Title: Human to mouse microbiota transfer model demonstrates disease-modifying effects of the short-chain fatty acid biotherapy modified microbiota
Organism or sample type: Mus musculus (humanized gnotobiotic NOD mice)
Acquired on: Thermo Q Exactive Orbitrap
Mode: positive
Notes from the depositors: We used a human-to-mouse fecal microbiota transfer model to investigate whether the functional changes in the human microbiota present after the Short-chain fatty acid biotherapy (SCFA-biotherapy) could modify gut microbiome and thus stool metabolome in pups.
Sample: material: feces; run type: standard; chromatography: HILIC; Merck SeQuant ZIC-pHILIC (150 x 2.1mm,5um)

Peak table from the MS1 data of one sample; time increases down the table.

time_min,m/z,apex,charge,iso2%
5.03,225.123,8.9e4,-,-
5.03,262.165,8.8e4,-,-
5.03,173.129,8.3e4,-,-
5.03,227.092,7.5e4,-,-
5.04,130.087,3.7e5,-,-
5.04,156.102,3.4e5,-,-
5.04,228.123,3.3e5,-,-
5.04,371.266,2.4e5,-,-
5.04,151.076,2.4e5,-,-
5.04,314.181,2.3e5,-,-
5.04,180.102,1.7e5,-,-
5.04,226.129,1.6e5,-,-
5.04,187.145,1.3e5,-,-
5.04,232.155,1.2e5,-,-
5.04,316.190,1.1e5,-,-
5.04,135.081,1.1e5,-,-
5.04,198.113,1.1e5,-,-
5.04,240.123,9.9e4,-,-
5.04,171.121,9.5e4,-,-
5.04,227.139,9.3e4,-,-
5.06,349.264,3.2e5,2,-
5.06,142.123,3.0e5,-,-
5.06,154.087,2.5e5,-,-
5.06,163.123,2.4e5,-,-
5.06,120.081,2.0e5,-,-
5.06,230.058,1.4e5,-,-
5.06,255.111,1.1e5,-,-
5.06,112.076,1.0e5,-,-
5.06,356.856,9.3e4,-,-
5.07,148.088,2.9e5,-,-
5.07,148.066,2.4e5,-,-
5.07,227.199,1.8e5,-,-
5.07,343.307,1.3e5,-,-
5.07,702.497,7.4e4,-,-
5.09,188.129,3.5e5,-,-
5.09,213.153,3.1e5,-,-
5.09,255.086,1.3e5,-,-
5.09,374.858,1.1e5,-,-
5.09,462.851,9.2e4,-,-
5.09,209.069,8.8e4,-,-
5.09,126.055,8.6e4,-,-
5.09,122.547,8.3e4,-,-
5.09,148.124,7.8e4,-,-
5.09,88.079,7.4e4,-,-
5.10,97.991,4.0e5,-,-
5.10,172.097,2.7e5,-,-
5.10,100.112,2.1e5,-,-
5.10,144.066,1.7e5,-,-
5.10,355.223,1.6e5,-,-
5.10,137.060,1.0e5,-,-
5.10,288.094,7.8e4,-,-
5.12,195.088,3.3e5,-,-
5.12,126.067,3.0e5,-,-
5.12,110.071,3.0e5,-,-
5.12,154.098,2.7e5,-,-
5.12,148.097,2.6e5,-,-
5.12,148.053,2.3e5,-,-
5.12,139.051,2.0e5,-,-
5.12,111.055,1.8e5,-,-
5.12,117.066,1.6e5,-,-
5.12,128.082,1.6e5,-,-
5.12,227.213,1.4e5,-,-
5.12,395.216,1.3e5,-,-
5.12,125.082,1.3e5,-,-
5.12,227.152,1.2e5,-,-
5.12,192.124,1.1e5,-,-
5.12,159.113,1.0e5,-,-
5.12,143.082,1.0e5,-,-
5.12,149.060,1.0e5,-,-
5.12,165.113,9.6e4,-,-
5.12,153.076,9.5e4,-,-
5.12,716.830,7.9e4,-,-
5.14,202.922,3.8e5,-,-
5.14,123.041,2.1e5,-,-
5.14,126.092,1.5e5,-,-
5.14,236.074,1.3e5,-,-
5.14,394.189,1.1e5,-,-
5.14,96.957,9.9e4,-,-
5.14,186.945,9.2e4,-,-
5.15,268.893,2.9e5,-,-
5.15,218.022,1.8e5,-,-
5.15,200.069,1.4e5,-,-
5.15,308.886,1.3e5,-,-
5.17,178.086,2.9e5,-,-
5.17,202.048,2.4e5,-,-
5.18,446.847,1.0e5,-,-
5.18,102.034,8.3e4,-,-
5.20,136.022,1.8e5,-,-
5.20,389.813,1.7e5,-,-
5.20,195.142,1.4e5,-,-
5.20,117.102,8.5e4,-,-
5.21,89.079,1.8e5,-,-
5.21,117.091,1.8e5,-,-
5.21,155.118,1.6e5,-,-
5.21,259.167,7.4e4,-,-
5.21,292.909,7.4e4,-,-
5.23,125.060,2.7e5,-,-
5.23,375.240,1.6e5,-,-
5.23,145.076,1.2e5,-,-
5.23,129.091,8.1e4,-,-
